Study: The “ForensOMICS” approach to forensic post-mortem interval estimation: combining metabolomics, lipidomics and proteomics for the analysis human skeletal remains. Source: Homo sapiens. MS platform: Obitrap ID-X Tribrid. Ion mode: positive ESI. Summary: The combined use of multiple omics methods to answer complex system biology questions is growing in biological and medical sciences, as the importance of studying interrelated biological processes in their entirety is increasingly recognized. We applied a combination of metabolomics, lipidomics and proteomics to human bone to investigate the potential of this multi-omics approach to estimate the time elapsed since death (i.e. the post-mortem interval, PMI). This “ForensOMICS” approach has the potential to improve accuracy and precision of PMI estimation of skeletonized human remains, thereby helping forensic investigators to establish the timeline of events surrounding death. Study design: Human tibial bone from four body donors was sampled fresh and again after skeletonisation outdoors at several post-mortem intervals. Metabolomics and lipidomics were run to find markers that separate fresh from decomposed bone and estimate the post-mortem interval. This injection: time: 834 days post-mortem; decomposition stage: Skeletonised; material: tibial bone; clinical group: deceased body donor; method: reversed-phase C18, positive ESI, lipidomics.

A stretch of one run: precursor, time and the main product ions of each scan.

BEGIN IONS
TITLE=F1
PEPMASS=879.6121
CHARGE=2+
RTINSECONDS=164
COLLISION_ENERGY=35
148.6287 10
161.1172 9
173.4624 100
177.1120 73
207.6391 10
214.2721 9
221.1384 29
265.1642 13
271.4081 10
309.1913 16
330.3894 9
335.0781 10
341.3416 18
406.4727 9
871.6065 19
872.0988 19
881.1130 11
1064.7186 11
1213.8781 13
1257.8940 11
1258.9371 13
1421.7252 11
END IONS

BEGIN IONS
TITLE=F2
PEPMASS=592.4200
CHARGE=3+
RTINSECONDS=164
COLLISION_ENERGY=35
147.3248 17
147.3443 27
147.3533 35
147.3632 36
147.3743 25
147.3839 30
173.4571 95
173.4666 41
177.1120 100
204.3959 17
210.8212 17
220.8742 19
221.1378 31
248.0446 18
258.8636 18
324.2882 18
356.5228 20
444.3616 32
679.4131 26
903.1689 22
1447.2108 20
1476.1239 21
END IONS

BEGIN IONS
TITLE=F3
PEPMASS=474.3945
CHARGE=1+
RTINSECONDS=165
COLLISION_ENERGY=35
67.9980 49
69.0294 48
69.0699 46
78.0009 48
126.8947 54
191.1037 60
411.3266 100
414.3661 71
442.0748 62
453.3573 53
474.3875 94
END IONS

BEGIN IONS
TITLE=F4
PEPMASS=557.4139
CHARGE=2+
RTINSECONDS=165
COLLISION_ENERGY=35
117.0908 11
124.0808 8
133.0857 100
134.0892 8
173.4623 80
177.1120 54
178.1154 8
199.1251 12
221.1380 20
243.1508 8
265.1644 19
309.1910 8
313.3098 11
353.2171 10
357.3359 10
428.2624 15
436.7744 8
635.3867 9
679.4084 10
696.4361 11
767.4606 10
784.4943 9
END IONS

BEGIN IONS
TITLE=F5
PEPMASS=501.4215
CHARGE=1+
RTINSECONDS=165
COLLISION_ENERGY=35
105.0697 9
144.0442 1
384.3618 1
397.3579 3
501.4206 100
END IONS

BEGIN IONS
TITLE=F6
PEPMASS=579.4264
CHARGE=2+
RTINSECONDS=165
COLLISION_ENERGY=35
117.0908 8
125.5553 8
129.1021 10
133.0857 52
168.3177 8
173.4547 19
173.4629 100
173.4677 23
175.7293 8
177.1121 18
185.4995 7
189.8443 7
221.1384 9
256.3004 8
278.1784 8
307.4209 9
312.6457 11
501.8002 9
535.4177 12
686.1027 13
797.3054 9
890.6163 9
END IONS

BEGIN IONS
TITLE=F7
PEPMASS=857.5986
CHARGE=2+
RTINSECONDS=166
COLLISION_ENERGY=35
144.4111 6
145.5629 6
151.4234 6
173.4611 100
177.1119 12
198.4339 6
204.2858 6
221.1387 13
261.5448 6
341.3407 11
357.0755 7
388.1931 7
430.3004 7
457.6253 7
486.1712 8
849.5837 8
1054.2883 7
1069.9158 8
1417.7584 8
END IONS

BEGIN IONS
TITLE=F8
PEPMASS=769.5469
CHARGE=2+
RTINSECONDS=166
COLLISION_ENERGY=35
133.0856 38
135.3003 7
140.8227 6
171.5935 8
173.4612 100
174.2062 8
177.1121 27
337.5743 10
343.1288 9
441.6702 9
749.0369 10
1151.2704 13
1183.6217 10
1520.4885 10
END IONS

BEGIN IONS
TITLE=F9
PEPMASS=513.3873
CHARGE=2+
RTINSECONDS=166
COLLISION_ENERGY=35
102.0675 11
117.0908 15
133.0857 100
173.4616 79
176.7526 9
177.1120 54
199.1252 29
221.1382 37
265.1640 10
313.3101 8
327.2017 16
328.2054 11
384.2353 20
397.2440 10
415.6882 9
503.3073 11
504.8787 9
547.3349 14
591.3611 22
635.3854 15
696.4348 12
788.6125 14
END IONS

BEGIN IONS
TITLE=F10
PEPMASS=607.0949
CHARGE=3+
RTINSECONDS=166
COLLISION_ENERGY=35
147.3404 22
147.3511 35
147.3605 54
147.3712 26
147.3788 21
163.4306 19
173.4548 30
173.4638 100
177.1118 45
221.1381 42
336.2911 18
341.3403 18
348.9007 18
358.0606 21
443.8649 19
461.9131 18
530.3917 17
766.8528 19
1093.3877 22
1232.9462 19
1311.8159 19
1650.6697 26
END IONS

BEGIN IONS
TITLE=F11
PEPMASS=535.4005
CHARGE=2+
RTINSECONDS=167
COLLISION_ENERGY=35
117.0907 5
129.1020 100
133.0857 68
155.0990 5
173.4596 58
177.1119 36
199.1252 10
221.1384 17
265.1648 6
308.2947 32
336.2896 76
337.2934 10
406.2493 13
407.3275 31
464.3484 27
517.4124 10
547.3324 5
591.3587 11
635.3848 9
679.4095 7
696.4364 7
876.6638 5
END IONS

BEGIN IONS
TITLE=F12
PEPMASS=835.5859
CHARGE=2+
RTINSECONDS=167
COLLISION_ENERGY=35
173.4587 90
175.0962 16
177.1119 100
178.1156 20
199.1256 18
221.1381 47
265.1642 17
341.3416 24
342.3451 16
385.3678 22
397.2442 14
827.5665 21
837.0894 19
1032.6177 14
1093.6770 21
1094.6759 14
1137.6957 17
1181.7292 19
1301.9316 18
1389.9904 16
1435.0132 14
1478.0294 17
END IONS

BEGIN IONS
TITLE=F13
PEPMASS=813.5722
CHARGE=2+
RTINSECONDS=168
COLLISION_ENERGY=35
140.1192 10
159.6976 10
173.4587 100
175.0966 15
177.1120 26
266.0683 11
341.3413 14
380.9654 13
474.6354 12
527.2176 15
728.4631 13
END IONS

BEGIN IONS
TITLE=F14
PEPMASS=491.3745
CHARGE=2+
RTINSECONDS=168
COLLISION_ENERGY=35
102.0674 8
124.0803 7
131.0699 7
133.0857 100
155.0991 9
155.3990 6
173.4595 52
177.1119 44
177.6138 7
199.1254 13
221.1380 27
239.1489 6
243.1517 7
265.1650 9
313.3105 7
362.2225 31
459.2805 10
503.3065 14
547.3334 12
552.4542 6
591.3550 11
747.7714 6
END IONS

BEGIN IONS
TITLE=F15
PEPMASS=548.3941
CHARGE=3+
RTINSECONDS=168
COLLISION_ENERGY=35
140.4394 7
151.6301 7
151.7449 7
173.4606 100
177.1118 23
194.7810 8
199.1250 9
208.8750 9
227.2603 9
239.3045 8
267.3882 8
270.9822 9
393.3253 9
537.2366 10
546.1240 9
581.5052 10
920.8225 9
1091.5298 10
1186.4084 10
END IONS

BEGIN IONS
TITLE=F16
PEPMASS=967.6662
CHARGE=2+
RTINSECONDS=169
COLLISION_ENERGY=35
173.4623 38
212.1714 2
223.3904 2
239.0421 2
301.4081 3
332.0822 2
948.4959 2
969.5457 3
969.6677 100
1248.8818 3
1254.1788 3
END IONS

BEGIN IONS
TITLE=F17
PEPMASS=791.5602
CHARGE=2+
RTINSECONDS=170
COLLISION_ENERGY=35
133.0857 100
173.4642 16
177.1120 48
199.1251 16
221.1383 36
243.1514 11
265.1648 13
309.1910 9
341.3418 15
353.2175 9
385.3682 12
783.0480 8
783.5482 14
791.5649 34
1004.6142 8
1168.8479 7
1256.8969 8
1257.9047 8
1301.9279 9
1344.9503 7
1345.9606 7
1388.9783 7
END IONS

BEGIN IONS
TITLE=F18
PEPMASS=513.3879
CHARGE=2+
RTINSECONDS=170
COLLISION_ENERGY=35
102.0675 9
117.0911 11
133.0858 100
144.0442 16
173.4548 10
173.4639 37
177.1120 51
199.1251 14
221.1381 24
327.2009 9
328.2036 9
353.2159 7
384.2370 25
384.7379 8
496.3934 9
547.3326 13
548.3400 6
591.3578 13
609.3940 7
652.4116 8
679.4164 8
696.4413 7
END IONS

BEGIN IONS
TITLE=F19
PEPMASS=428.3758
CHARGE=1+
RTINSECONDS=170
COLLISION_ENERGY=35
67.0415 3
67.0541 3
70.0651 3
72.9337 3
152.9404 3
311.2944 12
324.3260 23
325.3293 100
389.2744 4
428.3736 10
END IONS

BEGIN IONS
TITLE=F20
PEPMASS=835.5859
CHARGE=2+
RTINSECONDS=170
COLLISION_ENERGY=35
154.2001 9
173.4632 100
177.1120 17
182.5984 10
183.2112 9
212.2081 10
243.7107 10
251.5074 10
260.7743 11
302.6421 12
310.0643 11
312.1245 13
427.0077 12
486.7763 13
1480.0524 14
END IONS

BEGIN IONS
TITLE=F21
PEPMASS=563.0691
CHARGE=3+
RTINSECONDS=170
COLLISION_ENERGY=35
147.3469 36
147.3562 81
147.3667 50
147.3762 36
173.4559 86
173.4652 100
177.1121 84
192.2353 23
193.8400 27
199.1251 55
213.6419 25
221.1379 53
281.8490 27
309.1911 29
447.8068 27
460.3877 28
578.2564 30
614.6609 26
643.1743 26
850.7847 29
911.6809 30
1005.3434 26
END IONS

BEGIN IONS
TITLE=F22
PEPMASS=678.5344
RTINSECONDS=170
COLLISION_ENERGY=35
97.0475 35
108.0316 33
163.9596 39
169.1338 45
174.0279 39
337.2912 36
457.1548 37
666.5568 40
678.5284 100
END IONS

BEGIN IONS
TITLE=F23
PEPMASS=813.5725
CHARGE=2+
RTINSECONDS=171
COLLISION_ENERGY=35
161.1174 9
173.4617 100
175.0965 10
177.1120 47
199.1249 17
221.1383 32
251.6635 10
265.1644 12
283.1740 11
309.1911 8
341.3420 17
353.2184 14
385.3688 14
805.5598 20
813.5731 37
947.7237 10
998.0244 9
1004.6172 14
1093.6780 9
1119.6772 12
1345.9530 12
1388.9683 9
END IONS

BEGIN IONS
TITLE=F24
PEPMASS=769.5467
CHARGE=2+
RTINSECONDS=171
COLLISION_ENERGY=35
133.0857 100
134.0891 8
173.4621 44
175.0962 10
177.1120 46
199.1253 9
221.1383 26
265.1646 7
309.1908 9
341.3418 23
353.2172 7
355.7924 8
385.3686 15
761.5347 9
769.5458 28
828.5148 7
960.5918 7
1004.6179 9
1048.6412 8
1168.8490 9
1213.8710 9
1300.9303 7
END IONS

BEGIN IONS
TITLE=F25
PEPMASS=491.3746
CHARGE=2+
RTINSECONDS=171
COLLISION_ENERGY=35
117.0907 11
131.0702 6
133.0856 100
155.0991 8
173.4546 7
173.4637 39
177.1119 48
199.1252 17
221.1382 33
243.1514 6
313.3107 8
356.1848 6
362.2220 29
362.7239 16
503.3106 10
547.3315 16
548.3376 6
591.3585 10
627.2170 6
635.3833 13
652.4095 7
845.1781 6
END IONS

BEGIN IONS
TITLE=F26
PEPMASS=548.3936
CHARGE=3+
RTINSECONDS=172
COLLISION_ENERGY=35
138.4297 9
138.5794 11
152.0498 9
171.8626 12
173.4579 100
173.4670 30
177.1120 60
177.9093 10
199.1252 13
216.6653 12
221.1382 27
265.1648 11
325.1231 12
335.9567 14
370.1235 16
385.3677 21
531.4857 17
536.1718 14
625.3913 14
857.0685 14
1208.4786 18
END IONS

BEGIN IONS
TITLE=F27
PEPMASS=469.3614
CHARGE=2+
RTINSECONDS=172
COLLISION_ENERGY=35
117.0909 8
133.0857 100
147.3607 12
155.0990 11
173.4566 15
173.4661 13
177.1120 51
199.1251 14
221.1382 20
243.1514 12
283.1751 21
284.1786 18
308.2940 8
336.2898 11
337.2929 10
340.2095 30
415.2547 9
452.3670 13
459.2801 15
503.3065 19
547.3342 15
591.3589 10
END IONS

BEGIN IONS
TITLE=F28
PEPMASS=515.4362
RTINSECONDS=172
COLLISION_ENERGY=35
85.1008 3
89.0594 7
105.0695 9
133.0859 4
144.0444 5
201.0182 2
216.9987 3
227.8523 3
393.6649 3
451.4047 6
515.4346 100
END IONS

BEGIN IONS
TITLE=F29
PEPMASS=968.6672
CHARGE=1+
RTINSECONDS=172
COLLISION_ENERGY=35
113.8612 61
118.0432 52
132.0116 70
163.1923 68
251.2750 83
365.8817 82
381.3547 98
396.3947 100
510.1323 83
740.6102 95
END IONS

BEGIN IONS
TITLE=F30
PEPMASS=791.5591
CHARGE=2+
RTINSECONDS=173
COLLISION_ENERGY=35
133.0858 100
173.4520 8
173.4625 50
175.0965 7
177.1120 44
199.1251 13
207.6386 9
221.1383 26
265.1643 12
309.1911 8
341.3412 14
385.3676 10
783.0433 7
783.5510 13
791.5626 32
1005.6238 6
1212.8743 10
1256.9062 7
1257.8994 11
1301.9366 6
1344.9525 7
1389.9747 7
END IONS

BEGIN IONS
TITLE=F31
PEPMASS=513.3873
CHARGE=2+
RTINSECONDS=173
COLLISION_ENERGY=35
133.0858 100
144.0443 64
173.4571 32
173.4665 18
177.1119 42
199.1249 20
221.1384 34
265.1653 7
313.3099 11
327.2015 25
328.2046 29
350.2847 7
356.5253 7
378.2810 7
384.2356 11
384.7386 7
495.3383 14
496.3937 18
591.3583 11
679.4098 9
788.6066 7
944.9340 7
END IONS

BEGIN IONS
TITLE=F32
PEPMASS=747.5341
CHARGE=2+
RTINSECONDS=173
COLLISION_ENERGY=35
131.0699 10
133.0857 100
165.6696 6
173.4556 38
173.4652 47
177.1119 27
211.4137 6
221.1385 8
224.4846 6
238.1656 6
253.4963 7
286.9982 7
292.0765 7
309.1898 7
336.0800 6
341.3402 7
385.3689 8
569.3436 7
739.0172 11
739.5239 12
747.5387 8
1451.8275 8
END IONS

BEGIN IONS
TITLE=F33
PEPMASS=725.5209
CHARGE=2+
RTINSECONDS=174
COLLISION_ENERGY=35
133.0857 100
147.3519 11
147.3618 16
155.0988 14
173.4583 37
175.0966 7
177.1120 50
199.1252 11
221.1384 25
221.6400 9
309.1904 12
341.3417 17
385.3697 13
397.2437 8
717.0115 10
717.5078 17
725.5148 17
855.5159 9
1080.7875 9
1124.8162 8
1168.8535 9
1212.8887 7
END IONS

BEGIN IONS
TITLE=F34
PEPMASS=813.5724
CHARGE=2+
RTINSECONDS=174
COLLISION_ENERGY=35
143.4655 15
161.1174 22
173.4557 74
173.4651 100
177.1120 74
186.5863 16
215.5940 17
221.1380 57
361.3412 20
397.2424 24
659.8066 20
805.5536 29
813.5706 53
1087.1637 21
1256.8907 25
1490.7543 22
1557.3400 23
END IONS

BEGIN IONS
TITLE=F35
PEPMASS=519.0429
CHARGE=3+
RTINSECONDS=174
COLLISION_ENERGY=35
133.0856 100
147.3477 12
147.3570 31
147.3664 14
147.3764 10
173.4595 65
177.1119 58
199.1256 20
221.1380 23
265.1651 12
283.1759 10
309.1908 10
328.9626 9
341.3404 12
409.5303 11
503.3071 16
587.1773 10
741.4701 11
772.4186 11
954.9112 9
1037.6687 11
1213.2465 10
END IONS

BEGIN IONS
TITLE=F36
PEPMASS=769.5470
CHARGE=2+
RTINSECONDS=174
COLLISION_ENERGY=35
131.0700 10
133.0857 100
134.0889 7
173.4560 26
173.4659 23
175.0961 7
177.1119 53
199.1253 10
221.1380 24
297.3147 8
309.1901 9
341.3417 17
353.2173 10
385.3681 7
761.0324 11
761.5355 12
769.5460 18
1048.6440 6
1136.7012 8
1180.7271 7
1212.8726 6
1345.9608 7
END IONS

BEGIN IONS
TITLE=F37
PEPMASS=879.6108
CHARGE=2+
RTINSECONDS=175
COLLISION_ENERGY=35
160.6011 3
173.4615 35
198.1232 3
220.3307 3
226.5650 3
264.5598 3
275.0816 4
288.0821 3
291.2712 3
292.7341 3
293.7042 4
317.1108 3
347.8411 3
415.5606 4
564.7198 3
881.6137 100
1108.1958 4
1481.0439 3
END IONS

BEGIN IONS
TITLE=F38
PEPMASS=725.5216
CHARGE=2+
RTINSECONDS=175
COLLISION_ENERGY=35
133.0857 100
134.0891 23
147.3572 18
147.3668 9
173.4556 16
173.4651 22
177.1119 48
178.1152 10
199.1253 10
221.1384 22
265.1646 10
341.3424 14
353.2181 10
385.3689 10
718.0102 24
727.0239 22
727.5136 12
994.7449 8
1126.8177 9
1170.8551 13
1214.8845 12
1258.9081 12
END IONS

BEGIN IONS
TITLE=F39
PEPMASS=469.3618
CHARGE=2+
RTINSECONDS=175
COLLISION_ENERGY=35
102.0674 7
133.0858 100
134.0892 7
155.0991 11
173.4581 39
177.1121 45
199.1251 11
221.1383 26
239.1487 11
283.1752 39
284.1782 25
308.2944 13
313.3099 8
336.2902 8
337.2936 20
340.2099 24
425.1884 7
441.3266 15
452.3338 7
452.3671 12
503.3069 16
547.3301 8
END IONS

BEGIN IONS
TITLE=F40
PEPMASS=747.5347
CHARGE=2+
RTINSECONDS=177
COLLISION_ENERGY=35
133.0857 100
147.3511 15
147.3605 29
147.3709 10
173.4586 52
177.1120 60
199.1249 20
221.1382 33
265.1642 14
309.1906 12
341.3424 12
353.2168 19
385.3687 11
730.5353 10
739.0193 22
747.5427 24
811.4783 12
960.5998 11
1036.7666 10
1125.8197 14
1213.8876 12
1256.9097 11
END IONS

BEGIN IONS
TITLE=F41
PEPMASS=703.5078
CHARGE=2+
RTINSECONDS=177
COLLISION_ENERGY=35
124.0806 6
133.0857 100
134.0891 9
173.4630 71
175.0963 6
177.1045 6
177.1120 44
184.0732 6
199.1252 9
221.1380 15
245.0385 7
341.3424 9
466.5095 6
518.4716 6
694.9937 11
745.6470 7
825.8948 6
886.2006 8
909.4352 8
916.5656 7
1036.7703 8
1168.8452 9
END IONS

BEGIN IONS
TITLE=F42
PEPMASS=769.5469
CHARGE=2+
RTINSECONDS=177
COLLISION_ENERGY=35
131.0701 17
133.0857 100
173.4577 90
173.4676 22
175.0970 8
177.1119 39
211.4687 7
221.1378 11
278.5029 8
283.1749 10
338.2070 8
385.3683 11
442.2090 7
461.1521 8
484.7248 9
511.7014 9
870.6967 9
960.5946 11
1056.8237 11
1218.3983 10
1301.9292 12
1519.6575 10
END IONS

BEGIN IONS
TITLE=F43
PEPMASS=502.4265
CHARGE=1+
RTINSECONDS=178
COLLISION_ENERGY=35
201.1044 34
216.8345 30
456.0292 55
502.4234 100
END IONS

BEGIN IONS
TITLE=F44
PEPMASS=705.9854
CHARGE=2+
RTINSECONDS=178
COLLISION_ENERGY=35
133.0858 14
148.2975 7
153.3748 7
157.4524 7
160.8526 7
173.4576 100
173.4671 32
232.1293 14
286.6505 11
342.3393 9
705.9847 10
717.3783 11
921.5235 20
1009.5753 12
1218.8341 11
END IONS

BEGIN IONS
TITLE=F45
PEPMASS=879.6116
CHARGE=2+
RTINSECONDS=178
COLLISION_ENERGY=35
146.7080 4
158.9150 4
169.1101 3
173.4616 68
179.1285 4
194.1771 4
210.9715 4
220.1009 5
242.9791 3
293.7284 4
303.5376 4
530.9291 4
654.8313 4
661.2070 4
750.5521 5
881.4213 5
881.6143 100
1073.1846 5
1225.0538 5
END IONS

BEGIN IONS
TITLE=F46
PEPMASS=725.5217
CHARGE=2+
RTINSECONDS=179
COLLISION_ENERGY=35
133.0857 100
173.4572 22
173.4665 10
177.1120 64
199.1252 14
221.1382 54
243.1513 11
251.6647 11
265.1642 15
309.1909 12
341.3415 27
353.2168 14
385.3683 23
717.0064 21
717.5081 18
725.5216 23
828.5178 12
960.5948 11
1124.8179 12
1125.8212 12
1168.8494 12
1212.8645 10
END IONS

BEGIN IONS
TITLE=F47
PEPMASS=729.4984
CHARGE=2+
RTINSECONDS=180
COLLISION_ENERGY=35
147.3533 5
147.3633 7
153.0907 7
173.4617 18
239.1639 5
251.1639 24
252.1675 8
269.1744 9
270.1786 5
335.2212 5
336.2243 7
388.2561 4
393.2650 5
394.2668 5
448.3148 10
465.3196 5
466.3245 17
626.4128 11
644.4236 33
662.4346 100
680.4446 43
729.4979 92
END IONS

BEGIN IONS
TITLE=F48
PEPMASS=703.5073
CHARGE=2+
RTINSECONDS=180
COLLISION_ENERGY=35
133.0857 50
134.8093 6
136.1719 6
161.2239 6
168.7183 7
173.4598 100
177.1119 20
182.3358 7
199.1252 12
220.3601 7
221.1382 8
227.4444 8
234.0450 8
379.8037 8
383.6633 7
397.4192 9
399.9026 8
415.1837 8
434.2541 9
714.3268 8
837.3951 9
916.5646 9
END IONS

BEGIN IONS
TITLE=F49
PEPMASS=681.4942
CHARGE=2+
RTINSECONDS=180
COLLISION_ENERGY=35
124.0800 11
133.0857 100
159.0873 12
166.2113 11
173.4546 47
173.4644 100
177.1120 60
177.1193 10
181.2815 10
185.8283 11
194.4667 10
197.4075 11
199.1235 12
221.1382 27
241.7225 13
341.3417 18
353.0492 14
498.9040 13
546.7532 14
1097.3760 13
1104.3604 12
1135.4742 13
END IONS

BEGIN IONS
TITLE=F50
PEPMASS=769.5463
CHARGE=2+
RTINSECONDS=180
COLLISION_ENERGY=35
133.0857 100
173.4567 79
173.4662 52
177.1120 54
188.2730 14
189.2175 14
191.3508 13
198.2593 12
217.2382 14
221.1383 37
223.0203 16
244.8809 14
303.2537 16
310.3548 19
322.0399 16
341.3422 17
381.3138 16
403.5187 17
769.5447 26
934.6434 17
1004.6221 27
1157.2548 18
END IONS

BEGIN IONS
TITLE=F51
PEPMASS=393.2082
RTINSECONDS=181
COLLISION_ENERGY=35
70.0650 47
116.0526 40
127.8408 17
172.1152 78
200.8211 17
265.0760 21
393.2104 100
END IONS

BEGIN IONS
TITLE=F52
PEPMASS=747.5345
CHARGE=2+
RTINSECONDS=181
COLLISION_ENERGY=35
133.0858 100
173.4634 30
177.1120 50
199.1251 14
221.1382 30
229.6511 10
243.1512 8
265.1646 10
309.1913 8
341.3419 16
385.3692 7
548.3398 8
730.5378 19
739.0209 8
739.5219 12
916.5689 9
960.5941 10
1004.6257 8
1081.8021 7
1092.6858 8
1168.8472 9
1213.8800 8
END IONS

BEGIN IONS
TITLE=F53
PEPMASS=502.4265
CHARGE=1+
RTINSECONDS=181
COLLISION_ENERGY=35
73.9816 44
111.0305 49
114.9701 45
144.0444 49
160.9588 48
172.9348 49
204.9614 51
215.9016 43
226.1398 46
277.1441 52
300.3340 59
502.4224 100
END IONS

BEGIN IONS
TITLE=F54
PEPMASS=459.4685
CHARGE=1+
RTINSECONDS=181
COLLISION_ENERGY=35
319.3109 3
321.1948 1
343.2228 1
389.3896 9
459.4677 100
END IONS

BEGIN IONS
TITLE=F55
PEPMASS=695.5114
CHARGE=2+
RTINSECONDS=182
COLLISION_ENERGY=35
131.0703 11
133.0857 55
142.9832 7
153.2394 9
157.4185 7
173.4572 51
173.4667 22
177.1121 21
177.7340 8
181.3832 8
225.9687 9
239.5111 10
286.3567 10
309.1905 15
354.2452 9
385.3650 11
476.2086 11
1076.6549 11
1125.3463 12
1328.9277 17
1344.9518 56
1345.9559 100
END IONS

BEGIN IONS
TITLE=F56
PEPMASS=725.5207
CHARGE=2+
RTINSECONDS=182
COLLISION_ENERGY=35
131.0700 9
133.0858 100
134.0897 6
143.8657 5
173.4539 13
173.4633 67
175.0965 7
177.1121 39
178.2471 6
199.1256 13
221.1383 18
229.6523 6
244.8895 7
246.9783 6
320.8293 7
341.3418 13
357.5555 8
525.9983 7
540.7528 8
596.8711 7
717.0062 8
725.5204 24
END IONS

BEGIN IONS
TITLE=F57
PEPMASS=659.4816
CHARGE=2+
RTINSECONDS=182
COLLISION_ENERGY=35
117.0909 16
133.0857 100
173.4582 34
177.1121 49
178.1151 11
199.1254 16
221.1380 30
221.6397 9
265.1642 8
341.3421 14
353.2180 17
379.8672 8
386.3716 14
516.3105 8
651.4698 11
651.9711 11
742.8477 8
872.5501 8
905.6995 9
1018.5169 8
1037.7715 18
1125.8241 14
END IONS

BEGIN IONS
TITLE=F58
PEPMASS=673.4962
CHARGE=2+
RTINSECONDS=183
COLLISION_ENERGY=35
133.0857 93
147.3386 14
147.3484 14
147.3577 42
147.3680 20
147.3776 14
173.4580 75
173.4671 15
177.1125 17
201.9454 11
221.1378 12
241.2153 14
243.8328 11
278.1807 13
326.3521 14
341.3395 16
459.2807 12
796.3190 13
901.2070 16
1300.9268 91
1301.9272 100
1302.9347 15
END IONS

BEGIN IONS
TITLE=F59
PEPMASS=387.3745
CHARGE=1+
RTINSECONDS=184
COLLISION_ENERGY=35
105.0696 20
387.3741 100
END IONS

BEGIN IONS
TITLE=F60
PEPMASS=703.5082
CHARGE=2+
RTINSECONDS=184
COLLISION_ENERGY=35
133.0857 100
173.4615 42
175.0961 7
177.1119 54
221.1380 22
229.6513 8
265.1649 10
283.1751 9
341.3417 16
353.2177 8
385.3695 11
686.5148 8
694.9931 9
695.4986 7
872.5403 12
916.5674 9
1037.7758 7
1081.7975 8
1125.8309 6
1168.8494 8
1169.8500 8
1212.8751 9
END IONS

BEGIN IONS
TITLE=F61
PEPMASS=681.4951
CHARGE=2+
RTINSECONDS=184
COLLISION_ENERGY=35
133.0857 100
134.0892 16
173.4622 67
177.1120 35
199.6264 9
219.1232 8
221.1382 22
221.6397 8
283.1739 10
309.1907 8
341.3429 9
385.3678 8
397.2426 8
398.2453 8
659.5215 9
673.9838 13
682.9967 11
830.5175 8
918.5804 8
1082.8022 9
1126.8304 13
1201.0291 8
END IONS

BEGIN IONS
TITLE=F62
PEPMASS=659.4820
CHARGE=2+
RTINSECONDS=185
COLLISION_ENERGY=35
131.0700 11
133.0857 100
134.0892 12
161.1385 9
170.3268 9
173.4553 38
173.4648 71
177.1120 44
189.6031 11
199.1251 14
221.1380 12
239.1295 10
243.1507 11
249.8918 9
367.6779 10
568.1474 10
673.6403 10
736.7357 10
784.4898 12
845.6881 10
993.5911 10
1182.0964 10
END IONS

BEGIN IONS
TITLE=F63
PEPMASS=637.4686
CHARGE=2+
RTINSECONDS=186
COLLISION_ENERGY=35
117.0910 10
133.0857 100
147.3555 16
147.3669 8
147.3756 10
155.0986 7
173.4600 36
175.0965 6
177.1119 43
199.1255 11
221.1384 13
229.6526 6
265.1644 6
353.2173 9
385.3703 7
466.1983 6
503.3135 6
724.4446 6
784.4885 10
811.4840 7
992.7350 6
1081.8068 6
END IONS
